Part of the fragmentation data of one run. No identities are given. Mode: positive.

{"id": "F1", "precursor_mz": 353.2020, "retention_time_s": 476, "mz_array": [353.201, 351.224, 351.190, 351.153, 342.364, 337.258, 336.272, 333.320, 333.272, 327.151, 316.234, 313.142, 311.100, 309.156, 293.991, 289.190, 283.205, 269.077, 251.075, 250.149, 238.057, 233.158, 219.064, 200.985, 172.993, 143.073, 116.110, 101.939], "intensity_array": [91, 67, 56, 53, 62, 51, 79, 53, 54, 51, 51, 100, 65, 49, 51, 56, 51, 63, 51, 63, 57, 61, 56, 63, 55, 51, 61, 52]}

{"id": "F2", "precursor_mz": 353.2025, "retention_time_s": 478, "mz_array": [351.225, 351.148, 337.312, 331.321, 323.071, 321.311, 315.103, 311.185, 311.145, 297.213, 297.137, 293.174, 289.907, 283.901, 283.037, 281.897, 280.885, 263.124, 231.135, 216.140, 195.141, 181.121, 158.961, 145.185, 110.056], "intensity_array": [100, 52, 51, 59, 58, 56, 74, 53, 49, 51, 52, 64, 51, 49, 58, 66, 66, 51, 66, 70, 71, 48, 60, 49, 52]}

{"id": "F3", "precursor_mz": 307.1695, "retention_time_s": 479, "mz_array": [305.329, 305.261, 305.153, 304.985, 304.791, 303.319, 303.222, 288.240, 286.887, 273.192, 267.083, 260.864, 259.884, 247.124, 242.879, 237.109, 227.202, 225.113, 223.959, 220.944, 219.875, 209.154, 183.068, 159.132, 149.027, 125.098, 123.116], "intensity_array": [14, 11, 100, 13, 9, 12, 10, 10, 10, 10, 10, 15, 14, 11, 9, 11, 12, 9, 11, 12, 14, 16, 11, 14, 16, 10, 13]}

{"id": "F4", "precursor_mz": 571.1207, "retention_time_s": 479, "mz_array": [569.382, 569.319, 569.220, 568.373, 490.301, 489.283, 485.117, 472.274, 463.280, 444.275, 429.231, 413.074, 406.195, 370.280, 357.016, 337.068, 309.236, 288.037, 269.989, 223.162, 217.201, 199.147, 197.125, 177.089, 133.098, 132.905, 121.060], "intensity_array": [8, 30, 100, 15, 10, 8, 8, 8, 9, 10, 8, 8, 11, 9, 8, 9, 10, 8, 10, 8, 12, 10, 12, 8, 11, 10, 11]}

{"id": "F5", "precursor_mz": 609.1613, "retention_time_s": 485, "mz_array": [607.201, 592.283, 591.252, 577.245, 571.165, 563.259, 559.226, 550.257, 549.318, 549.246, 548.027, 535.237, 521.236, 515.253, 506.217, 505.268, 489.229, 478.231, 477.226, 476.214, 475.210, 466.048, 406.948, 387.246, 352.161, 299.255, 237.085, 231.176], "intensity_array": [33, 30, 38, 43, 32, 32, 34, 100, 37, 60, 34, 32, 31, 44, 49, 36, 50, 38, 34, 34, 32, 31, 36, 30, 32, 32, 36, 32]}

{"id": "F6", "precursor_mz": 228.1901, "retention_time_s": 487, "mz_array": [210.222, 209.002, 195.142, 186.957, 184.978, 163.943, 161.129, 157.101, 145.925, 143.934, 137.059, 128.950, 123.114, 117.957, 117.933, 112.958, 111.122, 105.936], "intensity_array": [40, 32, 27, 100, 41, 30, 33, 45, 26, 33, 35, 58, 38, 31, 28, 34, 34, 27]}

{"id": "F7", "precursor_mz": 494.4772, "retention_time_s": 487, "mz_array": [492.293, 491.789, 491.294, 478.353, 474.301, 456.353, 449.796, 434.301, 433.153, 377.255, 376.247, 375.258, 353.248, 349.216, 326.037, 324.225, 304.194, 289.160, 288.920, 251.905, 251.047, 249.140, 215.051, 211.064, 209.175, 201.093, 158.999, 135.006], "intensity_array": [55, 62, 44, 47, 57, 52, 59, 41, 43, 48, 100, 45, 66, 59, 53, 47, 44, 52, 45, 48, 49, 56, 42, 57, 49, 42, 66, 55]}

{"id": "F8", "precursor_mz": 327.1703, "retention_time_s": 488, "mz_array": [324.292, 303.286, 287.306, 286.304, 285.274, 285.207, 283.174, 283.148, 270.044, 248.129, 240.047, 192.863, 187.142], "intensity_array": [70, 93, 77, 100, 79, 63, 74, 70, 74, 72, 65, 91, 77]}

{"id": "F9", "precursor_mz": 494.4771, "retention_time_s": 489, "mz_array": [492.310, 491.298, 491.275, 455.327, 455.174, 448.219, 434.295, 433.152, 419.210, 376.246, 375.259, 359.150, 355.146, 345.408, 343.201, 338.267, 335.164, 328.205, 311.251, 286.317, 240.146, 227.148, 208.148, 203.183, 175.077, 164.105, 146.104, 135.114], "intensity_array": [77, 67, 86, 70, 67, 91, 82, 72, 91, 65, 65, 82, 68, 70, 95, 72, 86, 70, 70, 82, 74, 88, 82, 96, 84, 88, 100, 67]}

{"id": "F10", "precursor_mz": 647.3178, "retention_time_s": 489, "mz_array": [645.369, 644.503, 593.373, 571.234, 417.196, 416.254, 362.199, 361.199, 349.211, 345.208, 345.178, 344.197, 343.193, 327.216, 319.135, 295.158, 291.261, 288.044, 277.060, 245.086, 221.160, 219.179, 208.076, 185.127, 153.020, 151.116, 137.096, 135.079], "intensity_array": [5, 5, 6, 5, 6, 7, 5, 11, 11, 5, 6, 23, 100, 5, 5, 6, 6, 6, 6, 6, 5, 5, 9, 7, 6, 7, 5, 6]}

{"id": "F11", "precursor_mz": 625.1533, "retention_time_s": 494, "mz_array": [623.252, 622.430, 567.726, 566.237, 565.241, 547.225, 539.266, 538.254, 537.281, 524.242, 521.256, 503.241, 494.271, 493.257, 493.214, 492.266, 492.215, 480.255, 475.241, 466.232, 452.213, 443.147, 421.234, 290.799, 288.922, 276.243, 226.950, 159.117], "intensity_array": [63, 32, 27, 63, 55, 30, 64, 100, 26, 26, 68, 24, 32, 75, 23, 25, 40, 25, 28, 53, 30, 24, 32, 23, 41, 25, 24, 27]}

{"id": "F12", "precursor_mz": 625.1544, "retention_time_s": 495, "mz_array": [623.383, 623.246, 622.412, 608.264, 576.277, 566.251, 547.235, 538.254, 537.249, 523.228, 521.262, 493.251, 492.217, 452.212, 451.208, 450.960, 354.041, 352.896, 303.226, 297.170, 291.164, 288.933, 221.080, 190.151, 189.882, 171.088, 157.100, 117.074], "intensity_array": [50, 26, 36, 26, 26, 35, 25, 100, 25, 26, 30, 32, 33, 57, 28, 30, 29, 28, 29, 25, 28, 24, 23, 30, 25, 24, 28, 31]}

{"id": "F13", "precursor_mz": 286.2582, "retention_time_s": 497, "mz_array": [284.333, 284.177, 273.209, 273.140, 268.177, 268.018, 265.172, 264.239, 257.248, 247.243, 246.228, 245.219, 244.230, 244.056, 243.230, 235.873, 229.119, 225.021, 209.111, 181.129, 177.145, 168.064, 158.967, 147.113, 128.100, 123.123, 111.115, 95.082], "intensity_array": [62, 51, 59, 58, 51, 51, 58, 65, 59, 49, 100, 58, 56, 63, 76, 69, 51, 59, 62, 49, 51, 60, 69, 67, 54, 51, 55, 50]}

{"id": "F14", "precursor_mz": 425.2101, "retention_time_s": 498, "mz_array": [425.207, 423.442, 423.235, 423.208, 422.212, 404.205, 403.193, 385.230, 384.372, 384.169, 359.253, 358.981, 349.272, 347.260, 321.236, 301.182, 288.920, 266.732, 263.202, 243.214, 239.166, 231.054, 221.042, 218.920, 193.084, 171.067, 140.062, 115.035], "intensity_array": [88, 62, 54, 60, 51, 51, 51, 60, 61, 48, 48, 47, 55, 71, 53, 58, 94, 48, 53, 57, 51, 51, 54, 100, 60, 51, 48, 62]}

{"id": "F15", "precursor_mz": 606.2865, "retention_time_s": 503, "mz_array": [603.343, 591.258, 560.235, 559.231, 550.259, 546.235, 541.225, 536.236, 531.239, 521.246, 521.211, 518.222, 503.241, 486.199, 485.233, 478.229, 475.281, 475.215, 463.208, 462.200, 461.185, 459.217, 439.324, 390.266, 293.180, 241.966, 213.139, 135.116], "intensity_array": [31, 87, 59, 48, 55, 39, 45, 34, 73, 37, 42, 37, 100, 42, 54, 32, 32, 39, 32, 31, 39, 46, 32, 34, 40, 32, 35, 42]}

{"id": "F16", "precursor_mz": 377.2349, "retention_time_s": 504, "mz_array": [375.244, 375.161, 358.224, 357.249, 339.293, 337.207, 337.087, 335.084, 331.205, 330.207, 308.176, 305.152, 303.164, 294.896, 285.093, 257.191, 243.950, 239.930, 199.954, 199.001, 185.003, 177.087, 167.024, 166.993, 166.084, 163.013], "intensity_array": [73, 66, 63, 56, 63, 55, 66, 55, 64, 100, 58, 72, 59, 70, 69, 87, 81, 55, 69, 63, 67, 75, 92, 63, 59, 72]}

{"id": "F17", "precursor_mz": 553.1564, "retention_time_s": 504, "mz_array": [551.357, 550.628, 550.329, 527.306, 509.969, 486.955, 472.305, 463.302, 420.190, 419.191, 418.873, 397.845, 395.226, 350.929, 349.205, 322.114, 305.138, 302.817, 287.150, 283.158, 281.109, 254.120, 226.950, 201.109, 117.091, 110.104], "intensity_array": [100, 60, 48, 51, 42, 48, 45, 47, 50, 53, 47, 78, 66, 57, 45, 50, 42, 47, 60, 49, 49, 50, 82, 62, 43, 48]}

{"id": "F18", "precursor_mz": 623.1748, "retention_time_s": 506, "mz_array": [621.406, 620.409, 605.270, 604.261, 584.888, 561.234, 552.265, 551.262, 550.253, 549.247, 534.257, 533.254, 515.260, 504.203, 503.245, 485.243, 477.224, 452.216, 437.220, 421.234, 404.909, 247.134, 243.938, 229.125, 226.953, 190.164, 155.117, 153.052], "intensity_array": [67, 54, 88, 44, 53, 90, 47, 100, 49, 93, 45, 66, 44, 44, 70, 44, 99, 46, 64, 46, 45, 46, 44, 52, 97, 46, 46, 45]}

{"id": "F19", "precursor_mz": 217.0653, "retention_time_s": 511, "mz_array": [215.122, 215.084, 215.051, 204.971, 204.108, 187.142, 185.965, 176.121, 172.112, 171.088, 161.096, 158.959, 158.114, 151.064, 146.066, 140.993, 127.070, 48.028], "intensity_array": [100, 37, 30, 28, 43, 40, 44, 47, 40, 43, 38, 42, 40, 40, 34, 30, 28, 35]}

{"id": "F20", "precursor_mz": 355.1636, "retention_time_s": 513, "mz_array": [353.337, 353.231, 337.247, 332.312, 315.138, 314.302, 313.289, 312.284, 312.168, 311.240, 303.049, 300.284, 289.213, 288.916, 283.114, 275.162, 271.242, 251.116, 220.931, 216.923, 199.066, 183.111, 173.132, 157.108, 155.112, 108.086], "intensity_array": [54, 76, 75, 66, 69, 57, 94, 60, 61, 54, 70, 64, 87, 55, 58, 57, 72, 64, 58, 100, 69, 61, 58, 81, 63, 55]}

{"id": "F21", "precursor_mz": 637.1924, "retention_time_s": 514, "mz_array": [634.582, 584.254, 583.244, 582.244, 581.243, 542.367, 526.176, 525.177, 492.274, 469.111, 430.923, 395.095, 394.089, 393.083, 339.032, 338.026, 337.023, 313.178, 311.293, 295.114, 253.189, 241.053, 240.050, 239.044, 170.080, 148.117, 147.115, 90.977], "intensity_array": [12, 12, 16, 24, 82, 11, 33, 50, 12, 42, 11, 11, 13, 72, 20, 15, 100, 11, 12, 19, 11, 11, 16, 16, 12, 11, 32, 11]}

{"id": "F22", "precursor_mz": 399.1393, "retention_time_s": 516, "mz_array": [396.930, 390.235, 388.735, 388.174, 381.346, 377.688, 376.658, 376.159, 371.093, 366.154, 365.651, 357.185, 347.805, 340.298, 339.296, 339.261, 300.146, 279.022, 277.137, 258.085, 251.034, 248.208, 233.228, 219.044, 204.103, 142.073, 129.985, 119.085], "intensity_array": [74, 57, 58, 85, 100, 68, 64, 59, 57, 64, 62, 57, 67, 66, 58, 55, 63, 64, 62, 71, 78, 62, 59, 63, 76, 59, 67, 61]}

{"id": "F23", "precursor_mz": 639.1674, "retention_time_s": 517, "mz_array": [637.304, 621.262, 600.780, 566.242, 565.240, 554.333, 552.985, 547.223, 539.261, 538.258, 537.237, 522.272, 512.310, 505.245, 504.250, 494.269, 493.246, 469.305, 469.111, 467.240, 465.227, 463.255, 451.212, 430.920, 297.125, 149.134, 143.083, 133.066], "intensity_array": [56, 34, 30, 66, 100, 30, 34, 48, 70, 88, 29, 31, 29, 37, 29, 38, 69, 29, 30, 28, 38, 29, 68, 29, 60, 27, 38, 28]}

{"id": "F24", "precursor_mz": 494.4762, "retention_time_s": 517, "mz_array": [492.813, 492.559, 491.315, 472.790, 469.025, 455.307, 453.322, 450.209, 445.325, 432.776, 399.380, 366.264, 362.936, 343.219, 341.210, 330.120, 289.928, 288.919, 269.068, 259.792, 257.153, 245.941, 235.993, 232.127, 227.190, 210.114, 175.086, 107.051], "intensity_array": [41, 44, 45, 46, 44, 63, 42, 41, 41, 41, 44, 47, 55, 55, 47, 50, 43, 44, 48, 45, 39, 39, 43, 52, 47, 100, 68, 45]}

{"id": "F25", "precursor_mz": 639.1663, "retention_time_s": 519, "mz_array": [637.388, 637.303, 637.258, 636.394, 621.274, 596.271, 575.223, 565.236, 562.246, 561.245, 539.259, 538.258, 537.249, 523.235, 521.245, 493.256, 478.269, 466.239, 463.700, 451.210, 449.198, 401.266, 363.211, 350.936, 291.118, 233.106, 201.163, 201.064], "intensity_array": [45, 49, 49, 29, 72, 29, 32, 28, 82, 48, 54, 100, 31, 36, 54, 64, 37, 32, 28, 47, 27, 31, 27, 29, 33, 28, 27, 28]}

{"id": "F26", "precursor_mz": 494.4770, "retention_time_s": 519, "mz_array": [492.795, 492.307, 491.334, 491.230, 485.827, 476.400, 475.302, 474.383, 472.136, 469.184, 434.250, 434.209, 422.231, 378.311, 377.816, 370.262, 294.879, 290.922, 288.923, 282.131, 243.160, 242.287, 233.137, 229.153, 226.946, 204.063, 170.945, 132.900], "intensity_array": [61, 81, 66, 80, 69, 63, 53, 50, 53, 50, 53, 56, 63, 60, 77, 64, 79, 60, 49, 53, 69, 53, 66, 60, 100, 51, 69, 63]}

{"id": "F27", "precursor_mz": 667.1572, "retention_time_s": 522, "mz_array": [665.432, 665.396, 663.416, 649.252, 622.269, 576.321, 563.263, 551.268, 535.263, 517.220, 515.212, 510.244, 501.183, 480.210, 469.296, 434.251, 412.896, 409.849, 357.163, 233.149, 226.952, 220.942, 201.135, 165.128, 147.112, 135.003, 126.887, 111.080], "intensity_array": [52, 100, 42, 90, 54, 66, 47, 42, 44, 43, 42, 44, 41, 73, 45, 42, 45, 56, 47, 42, 42, 42, 42, 42, 45, 42, 48, 43]}

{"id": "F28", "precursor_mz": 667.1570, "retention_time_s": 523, "mz_array": [665.409, 650.299, 618.923, 608.257, 563.265, 560.254, 549.278, 549.203, 542.444, 534.245, 533.261, 475.227, 406.949, 363.173, 358.419, 347.874, 313.092, 311.289, 284.263, 281.189, 226.945, 226.878, 224.996, 203.972, 158.962, 115.035, 110.067, 95.054], "intensity_array": [100, 92, 88, 83, 81, 74, 65, 79, 71, 64, 71, 69, 74, 68, 69, 68, 62, 69, 67, 76, 99, 68, 71, 65, 68, 71, 65, 67]}

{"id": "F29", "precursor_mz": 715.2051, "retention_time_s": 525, "mz_array": [713.451, 711.428, 686.084, 685.310, 684.305, 683.410, 683.301, 672.349, 656.264, 598.297, 595.246, 553.212, 539.262, 530.256, 522.238, 467.202, 447.905, 430.405, 410.682, 369.197, 326.222, 301.141, 299.109, 293.282, 253.134, 240.170, 239.089, 226.957], "intensity_array": [10, 15, 10, 17, 55, 13, 100, 8, 14, 9, 11, 9, 11, 10, 13, 13, 9, 11, 10, 9, 9, 11, 8, 9, 9, 10, 8, 15]}

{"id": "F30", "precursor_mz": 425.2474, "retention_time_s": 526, "mz_array": [423.360, 423.272, 422.276, 394.846, 386.802, 386.176, 385.164, 384.220, 383.358, 383.319, 382.832, 381.207, 372.258, 368.105, 347.259, 347.052, 337.108, 313.304, 307.289, 290.962, 290.918, 288.919, 220.931, 207.090, 135.002, 109.102], "intensity_array": [69, 41, 39, 35, 42, 30, 38, 53, 33, 35, 31, 31, 30, 30, 30, 40, 30, 37, 32, 47, 38, 100, 47, 39, 29, 36]}

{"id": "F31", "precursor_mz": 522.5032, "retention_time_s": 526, "mz_array": [520.582, 520.320, 495.922, 495.248, 485.358, 481.346, 478.286, 478.219, 470.736, 465.355, 453.338, 452.800, 451.344, 421.295, 391.237, 373.065, 270.314, 255.260, 254.288, 250.249, 243.124, 236.129, 215.980, 215.156, 214.071, 183.105, 147.875, 95.081], "intensity_array": [49, 44, 41, 47, 47, 49, 48, 61, 65, 42, 56, 51, 80, 46, 43, 41, 46, 56, 42, 42, 43, 49, 49, 43, 100, 57, 45, 56]}

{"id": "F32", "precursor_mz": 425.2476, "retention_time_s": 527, "mz_array": [423.331, 422.783, 422.313, 422.251, 417.323, 412.778, 408.323, 407.210, 404.189, 384.384, 380.213, 378.802, 342.007, 339.150, 324.314, 319.950, 307.681, 295.193, 288.920, 287.183, 271.105, 259.278, 248.161, 231.199, 230.151, 159.117, 155.114, 109.104], "intensity_array": [98, 82, 90, 100, 79, 79, 79, 79, 82, 72, 79, 75, 82, 69, 75, 79, 69, 69, 74, 85, 80, 75, 95, 82, 82, 79, 84, 93]}

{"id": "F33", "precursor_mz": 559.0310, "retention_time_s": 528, "mz_array": [557.353, 557.320, 542.492, 469.287, 428.324, 425.319, 375.105, 371.104, 364.165, 357.064, 342.184, 331.176, 327.925, 313.146, 309.817, 294.158, 288.919, 287.173, 250.073, 248.214, 237.094, 220.926, 199.131, 196.057, 185.987, 181.100, 181.054, 140.078], "intensity_array": [47, 31, 31, 33, 30, 100, 31, 34, 29, 34, 37, 30, 43, 36, 36, 35, 34, 31, 34, 33, 37, 30, 33, 35, 40, 33, 32, 48]}

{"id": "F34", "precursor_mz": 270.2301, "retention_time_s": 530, "mz_array": [189.080, 187.145, 159.115, 149.100, 131.973], "intensity_array": [65, 100, 65, 83, 74]}

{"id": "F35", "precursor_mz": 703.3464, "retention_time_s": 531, "mz_array": [701.473, 701.403, 701.346, 700.466, 688.272, 635.374, 623.394, 601.326, 597.263, 571.279, 565.292, 507.282, 428.234, 427.304, 399.304, 391.251, 388.146, 366.142, 359.227, 337.251, 336.234, 335.217, 301.208, 229.159, 221.113, 184.957, 173.075, 167.086], "intensity_array": [29, 38, 33, 27, 31, 24, 22, 22, 23, 25, 23, 28, 25, 23, 25, 25, 26, 27, 25, 24, 43, 100, 42, 25, 29, 25, 24, 23]}

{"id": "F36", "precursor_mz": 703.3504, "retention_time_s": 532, "mz_array": [701.490, 701.358, 700.921, 699.978, 687.275, 645.258, 641.402, 635.524, 621.423, 605.436, 435.275, 430.897, 415.301, 393.188, 392.251, 391.245, 377.182, 347.227, 346.667, 335.219, 327.169, 326.152, 322.193, 307.175, 301.223, 298.086, 287.096, 231.121], "intensity_array": [20, 20, 25, 21, 25, 18, 19, 20, 24, 19, 19, 20, 19, 20, 33, 25, 18, 21, 21, 100, 18, 24, 20, 24, 18, 19, 19, 23]}

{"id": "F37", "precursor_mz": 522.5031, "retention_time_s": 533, "mz_array": [520.870, 520.384, 520.323, 519.348, 504.279, 503.296, 488.482, 481.287, 480.321, 464.512, 463.288, 462.364, 409.177, 339.187, 337.105, 336.185, 331.133, 320.866, 301.216, 296.326, 294.312, 222.984, 192.024, 179.142, 167.140, 165.088, 157.106, 112.956], "intensity_array": [83, 48, 31, 35, 40, 35, 40, 100, 32, 43, 34, 31, 32, 31, 41, 34, 35, 36, 47, 31, 37, 33, 31, 34, 32, 31, 36, 33]}

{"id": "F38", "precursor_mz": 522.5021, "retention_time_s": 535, "mz_array": [520.581, 520.368, 519.306, 506.496, 487.807, 486.266, 483.297, 481.298, 472.273, 470.395, 442.423, 425.217, 421.242, 398.886, 309.145, 304.922, 281.056, 240.905, 238.127, 226.920, 221.131, 212.062, 187.060, 186.084, 184.897, 179.137, 145.094, 113.117], "intensity_array": [100, 71, 50, 50, 66, 71, 61, 88, 80, 50, 50, 46, 83, 50, 57, 48, 55, 59, 49, 49, 52, 49, 62, 57, 57, 51, 52, 48]}

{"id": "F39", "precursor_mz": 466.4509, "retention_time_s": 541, "mz_array": [464.229, 463.953, 463.770, 463.387, 463.301, 446.367, 445.367, 427.203, 426.223, 380.753, 355.206, 343.060, 341.176, 339.227, 336.176, 321.215, 321.186, 315.174, 270.277, 265.094, 242.284, 217.096, 200.093, 193.115, 177.113, 176.114, 167.068, 100.999], "intensity_array": [62, 39, 100, 32, 30, 34, 29, 33, 32, 36, 32, 35, 30, 38, 30, 38, 32, 34, 30, 31, 35, 32, 29, 63, 29, 35, 32, 35]}

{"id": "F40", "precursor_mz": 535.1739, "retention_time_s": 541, "mz_array": [533.260, 508.278, 507.274, 506.233, 463.283, 461.233, 448.212, 447.222, 440.692, 437.270, 436.257, 435.246, 434.241, 433.192, 422.251, 419.219, 407.223, 406.424, 406.207, 404.793, 359.751, 270.879, 259.096, 240.103, 226.950, 208.071, 158.967, 133.100], "intensity_array": [41, 35, 100, 32, 31, 30, 58, 37, 34, 35, 28, 46, 46, 36, 31, 32, 28, 38, 32, 31, 28, 31, 34, 29, 30, 29, 29, 29]}

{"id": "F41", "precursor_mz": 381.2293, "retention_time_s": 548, "mz_array": [378.256, 363.261, 359.252, 357.177, 355.247, 349.246, 335.171, 313.198, 311.198, 301.136, 299.271, 289.924, 289.007, 279.277, 266.943, 247.005, 245.148, 238.102, 225.158, 217.098, 210.090, 161.126, 159.104, 127.112, 109.100, 77.070], "intensity_array": [20, 20, 20, 26, 32, 21, 26, 23, 21, 33, 20, 27, 21, 28, 34, 20, 24, 27, 23, 21, 20, 20, 22, 48, 100, 23]}

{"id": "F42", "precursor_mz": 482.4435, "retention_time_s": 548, "mz_array": [482.451, 480.517, 480.259, 461.367, 452.270, 447.236, 441.323, 423.327, 409.832, 407.816, 406.207, 397.146, 341.238, 338.380, 329.137, 274.140, 271.881, 259.275, 254.283, 247.215, 247.074, 245.061, 241.269, 227.112, 224.108, 222.111, 186.073, 165.077], "intensity_array": [70, 100, 61, 63, 67, 49, 56, 83, 49, 70, 52, 57, 52, 58, 63, 52, 68, 64, 85, 62, 65, 54, 56, 60, 60, 54, 54, 52]}

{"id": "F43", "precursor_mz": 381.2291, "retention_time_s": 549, "mz_array": [379.191, 379.146, 378.279, 376.292, 366.331, 365.315, 343.299, 343.052, 341.170, 329.108, 322.042, 305.249, 305.103, 301.153, 272.118, 270.181, 253.914, 239.234, 239.055, 226.948, 225.970, 208.806, 165.123, 147.114, 144.072, 127.111, 110.104, 109.101], "intensity_array": [50, 47, 47, 41, 38, 39, 36, 41, 40, 43, 50, 57, 40, 50, 36, 36, 45, 37, 46, 40, 55, 44, 35, 36, 53, 50, 37, 100]}

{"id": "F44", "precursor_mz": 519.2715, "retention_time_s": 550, "mz_array": [517.536, 517.369, 517.332, 517.218, 507.845, 505.892, 495.253, 485.278, 476.199, 473.000, 453.344, 441.281, 418.046, 403.273, 381.291, 381.140, 312.832, 297.124, 270.315, 269.296, 257.120, 245.117, 221.222, 205.116, 200.097, 189.087, 148.122, 133.081], "intensity_array": [43, 100, 34, 50, 50, 37, 49, 75, 36, 34, 40, 36, 39, 62, 37, 35, 49, 38, 60, 34, 41, 36, 41, 40, 34, 42, 57, 41]}

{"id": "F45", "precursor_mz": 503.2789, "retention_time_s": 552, "mz_array": [503.285, 501.370, 501.351, 501.315, 500.528, 485.349, 473.837, 461.176, 455.215, 454.208, 447.250, 412.225, 390.863, 369.198, 364.419, 361.296, 343.739, 312.323, 301.133, 259.125, 239.730, 223.903, 222.040, 215.984, 177.050, 162.050, 142.985, 131.079], "intensity_array": [54, 67, 85, 100, 47, 51, 46, 49, 57, 48, 60, 62, 46, 54, 53, 54, 58, 68, 46, 48, 69, 67, 79, 80, 56, 77, 49, 56]}

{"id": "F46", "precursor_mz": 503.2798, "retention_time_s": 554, "mz_array": [503.274, 501.337, 500.866, 500.363, 500.007, 484.361, 456.220, 455.216, 454.214, 437.295, 437.246, 428.325, 361.213, 337.306, 323.215, 320.142, 317.187, 289.180, 288.115, 274.121, 273.123, 264.919, 215.982, 189.093, 184.886, 174.029, 135.075, 134.057], "intensity_array": [20, 37, 23, 20, 20, 26, 81, 98, 81, 21, 25, 22, 24, 23, 21, 19, 35, 23, 20, 31, 23, 22, 100, 27, 30, 21, 20, 28]}

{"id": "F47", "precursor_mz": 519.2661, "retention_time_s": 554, "mz_array": [517.419, 517.368, 502.355, 501.365, 500.875, 485.288, 476.199, 475.202, 475.193, 403.281, 376.092, 368.949, 340.122, 326.284, 277.084, 276.083, 257.159, 254.146, 253.051, 250.078, 233.061, 226.953, 221.063, 197.083, 182.976, 168.059, 148.040, 75.949], "intensity_array": [30, 100, 37, 37, 31, 37, 63, 28, 31, 55, 28, 28, 40, 32, 51, 68, 32, 37, 61, 46, 29, 40, 37, 41, 32, 31, 40, 29]}

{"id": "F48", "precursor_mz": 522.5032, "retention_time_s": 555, "mz_array": [520.353, 520.240, 519.590, 519.345, 508.393, 483.221, 476.231, 464.513, 461.326, 445.291, 443.282, 404.287, 403.271, 384.817, 327.832, 317.917, 301.192, 297.282, 283.258, 282.275, 270.324, 252.882, 233.111, 188.167, 177.107, 95.080], "intensity_array": [15, 100, 16, 36, 21, 15, 19, 16, 13, 16, 16, 16, 17, 15, 16, 17, 19, 17, 20, 15, 22, 15, 20, 20, 22, 17]}

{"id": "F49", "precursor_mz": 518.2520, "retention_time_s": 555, "mz_array": [516.433, 516.325, 508.366, 487.130, 485.285, 479.336, 476.210, 448.180, 386.259, 381.290, 362.935, 349.071, 339.880, 317.776, 289.972, 284.261, 277.087, 276.081, 253.063, 233.110, 226.947, 221.057, 200.067, 176.077, 173.088, 165.121, 135.119, 107.083], "intensity_array": [46, 57, 43, 46, 54, 66, 43, 45, 59, 66, 47, 39, 53, 50, 44, 49, 44, 100, 42, 42, 45, 43, 43, 42, 40, 39, 41, 41]}

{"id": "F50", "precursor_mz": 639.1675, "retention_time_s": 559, "mz_array": [637.389, 637.299, 636.412, 635.404, 621.262, 581.272, 579.260, 572.153, 569.319, 561.261, 559.260, 554.289, 553.273, 552.269, 551.266, 537.238, 536.282, 535.268, 508.282, 503.241, 493.260, 476.210, 466.232, 465.228, 451.211, 421.238, 408.220, 375.309], "intensity_array": [48, 51, 50, 40, 68, 59, 42, 41, 57, 49, 41, 41, 47, 86, 47, 41, 42, 71, 46, 59, 56, 45, 58, 100, 54, 44, 49, 41]}

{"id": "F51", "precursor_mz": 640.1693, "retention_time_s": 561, "mz_array": [638.292, 637.376, 581.266, 580.261, 553.273, 552.274, 551.267, 537.247, 535.267, 524.241, 523.197, 508.281, 507.275, 505.361, 492.219, 476.218, 467.237, 466.230, 465.244, 463.268, 431.340, 422.238, 403.249, 355.214, 279.184, 210.099, 200.954, 153.089], "intensity_array": [40, 42, 43, 72, 100, 74, 46, 68, 37, 38, 37, 62, 62, 42, 47, 58, 72, 74, 58, 41, 37, 68, 42, 38, 38, 37, 47, 39]}

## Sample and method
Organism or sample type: Cyanobacteria
MS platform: maXis
Preparation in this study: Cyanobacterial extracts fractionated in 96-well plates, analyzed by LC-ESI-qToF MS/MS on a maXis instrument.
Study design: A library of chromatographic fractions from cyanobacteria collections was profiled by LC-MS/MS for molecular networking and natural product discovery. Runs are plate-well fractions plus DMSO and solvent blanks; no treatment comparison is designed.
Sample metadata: method: LC-ESI-qToF MS/MS, maXis
Dataset: Cyanobacteria
